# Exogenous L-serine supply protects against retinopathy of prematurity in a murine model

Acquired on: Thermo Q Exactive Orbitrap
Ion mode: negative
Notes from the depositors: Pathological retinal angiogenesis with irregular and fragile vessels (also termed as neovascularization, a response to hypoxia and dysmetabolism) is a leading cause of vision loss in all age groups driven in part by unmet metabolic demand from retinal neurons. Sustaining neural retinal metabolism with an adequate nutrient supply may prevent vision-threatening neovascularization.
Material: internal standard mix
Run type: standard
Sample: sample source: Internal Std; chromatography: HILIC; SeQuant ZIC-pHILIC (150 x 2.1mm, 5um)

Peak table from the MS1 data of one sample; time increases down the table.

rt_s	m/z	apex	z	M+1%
691	163.0524	8.5e3	-	-
691	122.0710	7.5e3	-	-
692	106.0593	1.7e4	-	-
692	375.0032	1.4e4	-	-
692	298.0252	1.0e4	-	-
694	122.0567	1.5e4	-	-
694	161.0455	1.4e4	-	-
694	339.0727	1.1e4	-	-
694	158.9506	7.8e3	-	-
694	185.0345	7.4e3	-	-
695	88.0392	3.4e4	-	-
695	77.0273	2.6e4	-	-
695	319.0077	9.2e3	-	-
695	311.0050	8.9e3	-	-
695	78.3647	7.2e3	-	-
696	269.1111	2.7e4	-	-
696	137.0097	1.1e4	-	-
696	303.1238	6.6e3	-	-
696	251.0067	6.5e3	-	-
698	163.0526	9.6e3	-	-
699	103.0025	1.2e4	-	-
699	426.0215	7.7e3	-	-
699	207.0426	7.6e3	-	-
701	119.0391	1.3e4	-	-
701	119.0350	6.2e3	-	-
704	79.0289	7.1e3	-	-
704	117.0445	6.1e3	-	-
705	175.0613	3.9e4	-	-
705	120.0190	3.6e4	-	-
705	95.0239	3.2e4	-	-
705	124.0503	3.1e4	-	-
705	177.0769	3.0e4	-	-
705	149.0456	2.9e4	-	-
705	198.0773	2.8e4	-	-
705	146.0710	2.5e4	-	-
705	106.0199	2.1e4	-	-
705	214.0723	2.0e4	-	-
705	119.0237	1.7e4	-	-
705	228.0880	1.7e4	-	-
705	185.0821	1.6e4	-	-
705	200.0929	1.5e4	-	-
705	160.0615	1.4e4	-	-
705	196.0616	1.4e4	-	-
705	134.0711	1.4e4	-	-
705	117.0194	1.4e4	-	-
705	162.0772	1.3e4	-	-
705	96.0555	1.3e4	-	-
705	164.0816	1.3e4	-	-
705	108.0555	1.3e4	-	-
705	165.0768	1.2e4	-	-
705	166.0609	1.2e4	-	-
705	143.0350	1.2e4	-	-
705	135.0663	1.2e4	-	-
705	84.0192	1.1e4	-	-
705	152.0452	1.1e4	-	-
705	199.0614	1.1e4	-	-
705	142.0397	9.7e3	-	-
705	164.0453	9.5e3	-	-
705	137.0455	9.1e3	-	-
705	140.0452	8.1e3	-	-
705	257.1148	7.7e3	-	-
705	150.0295	7.5e3	-	-
705	147.0300	7.4e3	-	-
705	139.0500	7.3e3	-	-
705	188.0930	7.0e3	-	-
706	190.0722	2.8e4	-	-
706	216.0880	2.4e4	-	-
706	213.0883	2.2e4	-	-
706	161.0458	2.0e4	-	-
706	188.0566	1.7e4	-	-
706	191.0926	1.5e4	-	-
706	204.0879	1.4e4	-	-
706	193.0719	1.3e4	-	-
706	125.0343	1.2e4	-	-
706	97.0395	1.2e4	-	-
706	200.0566	1.2e4	-	-
706	158.0711	1.0e4	-	-
706	230.1037	1.0e4	-	-
706	182.0460	9.8e3	-	-
706	252.0993	9.6e3	-	-
706	226.0724	9.1e3	-	-
706	201.0882	8.6e3	-	-
706	172.0505	8.3e3	-	-
706	179.0562	8.2e3	-	-
706	98.0347	8.2e3	-	-
706	104.0242	7.5e3	-	-
706	218.1036	7.4e3	-	-
706	197.0820	7.4e3	-	-
706	224.0931	7.3e3	-	-
706	332.8831	7.1e3	-	-
706	267.0991	7.0e3	-	-
706	181.0507	6.7e3	-	-
706	219.0876	6.4e3	-	-
706	189.0881	6.3e3	-	-
709	212.0930	1.5e4	-	-
709	80.9735	1.2e4	-	-
709	137.0343	1.1e4	-	-
709	147.0551	8.9e3	-	-
709	176.0453	7.6e3	-	-
709	207.0875	7.3e3	-	-
709	282.1102	6.3e3	-	-
709	232.0830	6.2e3	-	-
709	218.0672	6.2e3	-	-
709	221.8069	6.1e3	-	-
711	235.9525	1.8e4	-	-
711	255.0990	9.3e3	-	-
711	239.1041	8.6e3	-	-
711	148.0615	8.5e3	-	-
711	213.0770	7.3e3	-	-
711	240.0880	7.1e3	-	-
712	150.9368	9.1e3	-	-
712	223.0726	7.7e3	-	-
712	236.9282	6.3e3	-	-
713	222.9138	1.2e4	-	-
713	158.9507	8.4e3	-	-
713	166.9561	7.1e3	-	-
713	274.8797	6.5e3	-	-
713	136.0139	6.3e3	-	-
715	188.9381	2.1e4	-	-
715	228.9308	1.4e4	-	-
715	244.9048	1.1e4	-	-
715	172.9278	1.0e4	-	-
715	229.0109	8.0e3	-	-
715	342.9970	6.7e3	-	-
716	117.9274	1.7e4	-	-
716	154.9642	1.3e4	-	-
716	161.0455	1.1e4	-	-
717	94.9629	3.3e4	-	-
717	272.8823	9.8e3	-	-
719	94.9962	3.7e4	-	-
719	154.9120	7.8e3	-	-
719	178.9327	7.2e3	-	-
719	274.1036	7.0e3	-	-
720	234.9204	2.9e4	-	-
720	172.9981	2.0e4	-	-
720	266.0118	1.5e4	-	-
720	294.8872	1.5e4	-	-
720	154.9807	1.1e4	-	-
720	76.9810	1.0e4	-	-
720	168.9475	9.7e3	-	-
722	216.9207	1.2e4	-	-
722	117.0193	1.2e4	-	-
723	140.0089	1.6e4	-	-
723	163.0720	9.1e3	-	-
724	334.9376	1.6e4	-	-
724	118.9170	1.2e4	-	-
724	184.9930	9.2e3	-	-
726	94.9957	3.3e4	-	-
726	172.9969	1.8e4	-	-
726	226.9494	9.9e3	-	-
726	74.9926	7.7e3	-	-
727	94.9623	3.6e4	-	-
727	167.0425	1.7e4	-	-
729	404.1037	2.8e4	-	-
729	259.0215	2.3e4	-	-
729	161.0456	1.8e4	-	-
729	113.0344	1.1e4	-	-
730	363.0902	3.1e4	-	-
730	131.0448	2.0e4	-	-
730	487.1772	1.6e4	-	-
730	319.0261	1.5e4	-	-
730	377.0847	1.1e4	-	-
730	110.9386	7.2e3	-	-
730	78.3644	6.2e3	-	-
731	205.0707	1.1e4	-	-
731	667.2995	9.6e3	-	-
731	119.0408	6.8e3	-	-
731	681.3158	6.3e3	-	-
733	127.0500	1.6e4	-	-
733	106.0599	1.5e4	-	-
733	192.9101	8.8e3	-	-
734	499.1486	3.2e4	1	24
734	517.0618	1.0e4	-	-
734	273.8902	9.4e3	-	-
734	653.2844	8.2e3	-	-
734	76.9813	7.8e3	-	-
734	177.0391	7.0e3	-	-
736	256.8947	1.7e4	-	-
736	299.1478	1.0e4	-	-
736	236.9203	8.1e3	-	-
736	334.8720	7.6e3	-	-
736	213.0109	6.7e3	-	-
737	236.9869	8.5e3	-	-
737	158.9427	8.4e3	-	-
737	94.0286	7.5e3	-	-
738	513.1644	2.6e4	1	24
738	390.8677	2.4e4	-	-
738	149.0078	1.4e4	-	-
738	471.1169	1.3e4	-	-
738	183.0102	7.7e3	-	-
738	158.9507	6.2e3	-	-
740	253.9228	3.6e4	1	24
740	135.9438	3.4e4	1	16
740	485.1329	3.4e4	1	21
740	294.8795	3.2e4	-	-
740	236.9093	2.6e4	-	-
740	258.9491	2.5e4	-	-
740	196.9276	2.5e4	-	-
740	254.9200	2.3e4	-	-
740	348.9113	2.1e4	-	-
